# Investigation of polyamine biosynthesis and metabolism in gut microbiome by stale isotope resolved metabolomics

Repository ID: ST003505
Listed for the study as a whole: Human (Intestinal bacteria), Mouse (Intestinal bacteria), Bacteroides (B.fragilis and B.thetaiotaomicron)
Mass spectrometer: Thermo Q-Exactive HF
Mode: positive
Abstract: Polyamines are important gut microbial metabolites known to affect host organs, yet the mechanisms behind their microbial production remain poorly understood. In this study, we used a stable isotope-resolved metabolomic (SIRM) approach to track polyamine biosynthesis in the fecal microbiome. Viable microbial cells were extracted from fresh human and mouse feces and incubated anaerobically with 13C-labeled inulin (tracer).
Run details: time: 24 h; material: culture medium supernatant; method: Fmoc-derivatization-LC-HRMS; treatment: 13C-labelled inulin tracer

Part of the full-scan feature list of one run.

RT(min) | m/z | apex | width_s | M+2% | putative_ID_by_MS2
0.57 | 115.9642 | 8.5e6 | 1 | - |
0.57 | 113.9639 | 4.9e6 | 2 | 2 |
0.57 | 117.9596 | 3.5e6 | 1 | - |
0.57 | 140.9511 | 3.4e6 | 1 | - |
0.57 | 158.0027 | 6.5e6 | 6 | - |
0.57 | 158.9612 | 3.4e6 | 6 | - |
0.57 | 128.9508 | 3.3e6 | 6 | - |
0.58 | 101.0600 | 6.7e6 | 2 | - |
0.59 | 297.0821 | 4.4e6 | 8 | - |
0.60 | 223.0633 | 6.0e6 | 8 | 10 |
0.60 | 89.0602 | 3.5e6 | 8 | - |
0.61 | 107.0494 | 2.1e7 | 8 | - |
0.61 | 99.0808 | 9.9e6 | 8 | - |
0.61 | 299.0614 | 5.3e6 | 8 | - |
0.64 | 153.1272 | 4.4e6 | 8 | - |
0.64 | 101.0600 | 7.2e6 | 6 | - |
0.68 | 90.9771 | 3.3e6 | 1 | - |
0.70 | 288.9216 | 7.6e6 | 4 | 2 |
0.70 | 220.9343 | 3.1e6 | 4 | - |
0.73 | 155.0677 | 8.0e6 | 12 | - |
0.73 | 90.9771 | 7.1e7 | 3 | - |
0.73 | 393.0825 | 5.3e6 | 12 | - |
0.74 | 301.1406 | 1.0e7 | 12 | - |
0.79 | 158.9639 | 8.7e7 | 9 | 1 |
0.79 | 90.9771 | 8.1e7 | 6 | - |
0.80 | 226.9511 | 3.0e8 | 9 | 1 |
0.80 | 430.9133 | 8.5e7 | 8 | 3 |
0.80 | 362.9258 | 6.4e7 | 8 | 2 |
0.80 | 498.9007 | 4.5e7 | 8 | 3 |
0.80 | 566.8880 | 3.7e7 | 8 | 4 |
0.80 | 634.8751 | 3.2e7 | 8 | 4 |
0.80 | 770.8496 | 2.8e7 | 8 | 4 |
0.80 | 838.8368 | 2.5e7 | 8 | 5 |
0.80 | 702.8624 | 3.4e7 | 8 | 4 |
0.80 | 906.8240 | 1.7e7 | 8 | - |
0.80 | 294.9386 | 1.6e7 | 12 | - |
0.80 | 974.8114 | 1.1e7 | 8 | 6 |
0.80 | 736.8559 | 6.2e6 | 8 | - |
0.80 | 804.8432 | 6.1e6 | 8 | - |
0.80 | 872.8304 | 5.4e6 | 8 | - |
0.80 | 668.8686 | 4.4e6 | 8 | - |
0.80 | 940.8178 | 4.4e6 | 8 | - |
0.85 | 90.9771 | 5.1e7 | 2 | - |
0.87 | 104.0709 | 2.6e7 | 5 | - | C4H10NO2+
0.87 | 205.0680 | 7.6e6 | 8 | - |
0.87 | 136.0616 | 3.5e6 | 4 | - |
0.89 | 257.1004 | 6.8e6 | 11 | - |
0.89 | 178.0085 | 4.6e6 | 3 | - |
0.89 | 162.0135 | 3.9e6 | 4 | - |
0.90 | 295.9726 | 9.2e6 | 2 | 2 |
0.92 | 364.9939 | 3.8e6 | 2 | - |
0.92 | 166.0722 | 7.1e6 | 5 | 9 |
0.93 | 104.0498 | 4.2e6 | 3 | - |
0.94 | 159.9980 | 1.1e8 | 12 | 1 |
0.95 | 104.0498 | 3.3e6 | 2 | - |
0.95 | 101.0600 | 4.9e6 | 5 | - |
0.96 | 140.0317 | 4.6e6 | 7 | - |
0.97 | 708.0323 | 3.6e6 | 9 | 9 |
0.98 | 235.1186 | 3.9e7 | 6 | 1 | C11H15N4O2+
0.98 | 571.0241 | 1.3e7 | 9 | - |
0.98 | 202.1799 | 7.2e6 | 7 | - | 4-Hydroxy-1-(2-hydroxyethyl)-2,2,6,6-tetramethylpiperidine, C11H23NO2 [M+H]+
0.99 | 434.0154 | 2.2e7 | 9 | - |
0.99 | 101.0600 | 5.5e6 | 4 | - |
0.99 | 123.0553 | 3.5e6 | 5 | - | C6H7N2O+
1.00 | 124.0393 | 1.1e7 | 9 | 3 | C6H6NO2+
1.02 | 297.0066 | 2.1e7 | 11 | - |
1.02 | 104.0499 | 3.3e6 | 2 | - |
1.02 | 107.0494 | 1.3e7 | 22 | - |
1.05 | 101.0600 | 5.4e6 | 2 | - |
1.06 | 116.0343 | 1.5e7 | 10 | 1 |
1.07 | 101.0600 | 5.3e6 | 1 | - |
1.08 | 171.1490 | 1.5e7 | 5 | - |
1.11 | 267.0625 | 1.5e7 | 5 | 1 |
1.11 | 289.0444 | 8.9e6 | 5 | 2 |
1.12 | 156.1382 | 9.0e6 | 4 | - |
1.12 | 131.1623 | 4.0e6 | 6 | - |
1.12 | 185.0919 | 3.4e7 | 4 | 1 | C8H13N2O3+
1.12 | 207.0738 | 5.8e6 | 4 | - |
1.12 | 212.1027 | 5.7e6 | 4 | - |
1.13 | 234.0846 | 9.9e6 | 4 | - | C9H13N3NaO3+
1.13 | 254.1607 | 7.6e6 | 4 | - |
1.13 | 173.0241 | 4.0e6 | 4 | 5 |
1.14 | 199.1075 | 1.9e7 | 5 | - |
1.14 | 221.0893 | 5.6e6 | 4 | - |
1.15 | 115.0391 | 2.9e7 | 4 | 1 | C5H7O3+
1.15 | 170.0422 | 2.5e7 | 4 | 1 | C5H9NNaO4+
1.15 | 148.0603 | 3.5e6 | 4 | - |
1.15 | 101.0236 | 3.2e6 | 2 | - |
1.16 | 155.0813 | 4.6e7 | 4 | - |
1.16 | 131.1623 | 3.8e6 | 4 | - |
1.16 | 267.0770 | 6.4e6 | 11 | 7 |
1.17 | 247.1148 | 9.6e6 | 5 | - |
1.18 | 86.0605 | 8.0e6 | 2 | 9 |
1.19 | 277.1268 | 2.2e7 | 5 | - |
1.20 | 255.1448 | 7.7e6 | 5 | - |
1.20 | 238.1183 | 1.3e7 | 5 | 1 | C11H16N3O3+
1.22 | 100.0396 | 3.3e6 | 1 | - |
1.24 | 100.0396 | 7.0e6 | 1 | - |
1.24 | 101.0600 | 5.5e6 | 3 | - |
1.24 | 169.0582 | 6.2e6 | 5 | - |
1.24 | 104.0498 | 5.6e6 | 90 | - |
1.26 | 245.0948 | 4.3e6 | 10 | - |
1.26 | 154.0473 | 2.0e7 | 5 | - |
1.27 | 100.0396 | 8.2e6 | 4 | - |
1.27 | 132.0654 | 4.9e6 | 5 | - | C5H10NO3+
1.30 | 101.0600 | 5.8e6 | 8 | - |
1.33 | 157.0970 | 8.9e6 | 5 | - |
1.35 | 169.0970 | 6.7e7 | 5 | - |
1.39 | 107.0494 | 1.3e7 | 9 | - |
1.39 | 101.0600 | 5.5e6 | 1 | - |
1.42 | 99.0808 | 7.1e6 | 35 | - |
1.42 | 251.1499 | 1.8e7 | 5 | 1 |
1.43 | 100.0760 | 1.8e7 | 1 | - |
1.43 | 101.0600 | 5.8e6 | 7 | - |
1.43 | 302.1958 | 3.2e6 | 5 | - |
1.44 | 100.0760 | 8.8e7 | 1 | - |
1.45 | 131.1623 | 3.3e6 | 4 | - |
1.46 | 144.0807 | 3.3e6 | 5 | - |
1.48 | 100.0760 | 6.0e8 | 3 | - |
1.49 | 130.0498 | 3.1e6 | 5 | - |
1.51 | 101.0792 | 3.7e7 | 6 | 1 |
1.51 | 122.0577 | 2.1e7 | 7 | - |
1.51 | 105.0927 | 1.9e7 | 6 | - |
1.51 | 199.1439 | 1.6e7 | 5 | - | C10H19N2O2+
1.52 | 100.0760 | 6.5e8 | 2 | - |
1.52 | 99.0809 | 6.2e6 | 3 | 18 |
1.55 | 100.0760 | 4.6e8 | 1 | - |
1.60 | 299.0614 | 4.5e6 | 464 | - |
1.61 | 107.0494 | 1.3e7 | 32 | - |
1.64 | 189.1506 | 5.7e6 | 6 | - |
1.65 | 191.1573 | 4.2e6 | 6 | 3 |
1.67 | 219.0973 | 4.6e6 | 6 | - | C8H15N2O5+
1.72 | 101.0600 | 5.9e6 | 14 | - |
1.72 | 89.0602 | 3.2e6 | 55 | - |
1.72 | 297.0821 | 4.2e6 | 337 | - |
1.74 | 100.0760 | 1.1e7 | 4 | - |
1.76 | 201.1231 | 2.0e7 | 7 | 1 |
1.76 | 270.1920 | 3.7e6 | 6 | - | C12H24N5O2+
1.78 | 99.0808 | 7.3e6 | 21 | - |
1.83 | 195.1127 | 1.4e7 | 7 | - | C10H15N2O2+
1.89 | 215.1388 | 1.2e7 | 7 | 1 | C10H19N2O3+
1.91 | 158.0027 | 3.5e6 | 250 | - |
1.94 | 107.0494 | 1.3e7 | 25 | - |
1.94 | 171.1126 | 1.0e7 | 7 | - |
1.94 | 99.0808 | 7.1e6 | 7 | - |
2.07 | 101.0600 | 5.8e6 | 12 | - |
2.10 | 99.0808 | 7.1e6 | 8 | - |
2.15 | 201.1232 | 3.9e6 | 8 | - |
2.16 | 316.2114 | 7.3e6 | 7 | 2 | C16H30NO5+
2.18 | 99.0808 | 6.9e6 | 3 | - |
2.23 | 171.1126 | 7.7e6 | 8 | - |
2.25 | 203.0846 | 3.6e6 | 7 | - | C8H15N2O2S+
2.27 | 155.0813 | 6.5e6 | 8 | - | C7H11N2O2+
2.30 | 101.0600 | 5.5e6 | 8 | - |
2.31 | 146.0599 | 3.4e6 | 8 | - | C9H8NO+
2.34 | 101.0600 | 5.5e6 | 2 | - |
2.35 | 223.0634 | 5.3e6 | 375 | - |
2.37 | 201.1232 | 1.8e7 | 8 | - |
2.43 | 131.1623 | 4.2e6 | 57 | - |
2.48 | 101.0600 | 5.6e6 | 7 | - |
2.52 | 261.1231 | 1.4e8 | 9 | - | cyclo(tyrosyl-prolyl), C14H16N2O3 [M+H]+
2.52 | 283.1050 | 1.3e7 | 8 | 1 |
2.52 | 104.0497 | 4.6e6 | 1 | - |
2.55 | 107.0494 | 1.3e7 | 61 | - |
2.55 | 101.0600 | 5.7e6 | 5 | - |
2.55 | 115.0391 | 8.3e6 | 9 | 1 |
2.59 | 171.1126 | 1.5e7 | 8 | - |
2.66 | 114.0915 | 8.8e6 | 11 | - | C6H12NO+
2.74 | 131.1623 | 4.9e6 | 16 | - |
2.75 | 101.0600 | 5.8e6 | 11 | - |
2.79 | 261.1230 | 1.2e8 | 9 | 1 | cyclo(tyrosyl-prolyl), C14H16N2O3 [M+H]+
2.79 | 283.1049 | 1.2e7 | 8 | - |
2.79 | 99.0808 | 7.4e6 | 34 | - |
2.79 | 215.1387 | 3.3e6 | 9 | - | C10H19N2O3+
2.81 | 114.0915 | 3.2e6 | 3 | - |
2.83 | 101.0600 | 5.8e6 | 17 | - |
2.84 | 104.0498 | 5.3e6 | 22 | - |
2.86 | 197.1283 | 1.4e8 | 8 | - |
2.91 | 104.0497 | 5.2e6 | 9 | - |
2.92 | 89.0602 | 3.2e6 | 7 | - |
2.96 | 235.1073 | 4.2e6 | 7 | - |
2.97 | 316.2114 | 1.3e7 | 7 | 2 | C16H30NO5+
3.02 | 130.0499 | 2.1e7 | 8 | 1 |
3.02 | 162.0759 | 9.8e6 | 8 | 1 | C6H12NO4+
3.02 | 88.0398 | 3.4e6 | 6 | - | C3H6NO2+
3.02 | 89.0602 | 3.2e6 | 2 | - |
3.10 | 99.0808 | 7.1e6 | 2 | - |
3.10 | 101.0600 | 5.7e6 | 12 | - |
3.10 | 104.0498 | 5.1e6 | 14 | - |
3.11 | 233.1129 | 3.9e6 | 7 | 2 | C9H17N2O5+
3.20 | 300.1984 | 6.1e6 | 5 | - |
3.23 | 181.0969 | 7.8e6 | 7 | - | C9H13N2O2+
3.24 | 229.1003 | 6.5e7 | 7 | 4 |
3.26 | 172.0425 | 6.1e6 | 7 | 5 | C7H10NO2S+
3.26 | 101.0600 | 5.4e6 | 3 | - |
3.35 | 185.1283 | 1.8e7 | 7 | 1 |
3.40 | 114.0915 | 4.8e6 | 15 | - |
3.42 | 107.0494 | 1.2e7 | 13 | - |
3.42 | 104.0498 | 5.0e6 | 21 | - |
3.44 | 300.1985 | 7.0e6 | 5 | - |
